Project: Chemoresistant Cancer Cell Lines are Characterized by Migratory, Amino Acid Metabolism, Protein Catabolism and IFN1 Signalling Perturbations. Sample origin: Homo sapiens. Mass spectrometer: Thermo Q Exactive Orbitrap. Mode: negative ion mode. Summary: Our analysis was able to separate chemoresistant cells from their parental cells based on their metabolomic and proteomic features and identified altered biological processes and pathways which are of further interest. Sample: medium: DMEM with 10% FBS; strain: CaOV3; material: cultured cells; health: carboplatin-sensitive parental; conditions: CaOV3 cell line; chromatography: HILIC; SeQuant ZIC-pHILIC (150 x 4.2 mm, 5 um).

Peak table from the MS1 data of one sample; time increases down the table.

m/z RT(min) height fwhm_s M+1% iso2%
263.0470 3.53 2.3e6 12 - -
229.0536 3.53 1.4e6 7 - -
241.1808 3.54 3.9e6 13 - -
274.0694 3.54 2.3e6 11 - -
318.7231 3.54 2.0e6 15 - -
371.9672 3.56 3.8e6 11 - -
369.9692 3.56 2.9e6 14 - -
794.5474 3.56 2.2e6 14 - -
848.5928 3.56 1.3e6 19 - -
272.0713 3.57 5.3e6 9 - -
485.3835 3.57 3.2e6 6 - -
243.1962 3.57 2.3e6 11 - -
261.0487 3.57 2.2e6 11 - -
269.1388 3.57 2.2e6 7 - -
373.9649 3.57 2.1e6 9 - -
99.0813 3.57 1.3e6 15 - -
367.0640 3.59 4.9e6 11 - -
368.1166 3.59 2.2e6 9 - -
460.8997 3.59 2.1e6 8 - -
272.1234 3.59 1.9e6 13 - -
288.1424 3.59 1.8e6 10 - -
258.2412 3.59 1.5e6 14 - -
740.3680 3.60 2.4e6 12 - -
463.0151 3.62 3.4e6 9 - -
465.0128 3.62 3.0e6 11 - -
501.4151 3.62 2.2e6 9 - -
211.1335 3.62 1.9e6 13 - -
174.0556 3.62 1.8e6 10 - -
427.0385 3.62 1.7e6 9 - -
114.0381 3.62 1.3e6 8 - -
478.2928 3.63 2.8e6 23 - -
731.2408 3.63 2.4e6 7 - -
454.0497 3.63 1.6e6 10 - -
130.0870 3.63 1.6e6 22 - -
283.2112 3.63 1.5e6 5 - -
329.1901 3.65 2.0e6 12 - -
283.2213 3.65 1.6e6 17 - -
747.5168 3.65 1.5e6 7 - -
553.9453 3.65 1.4e6 8 - -
514.3752 3.65 1.3e6 20 - -
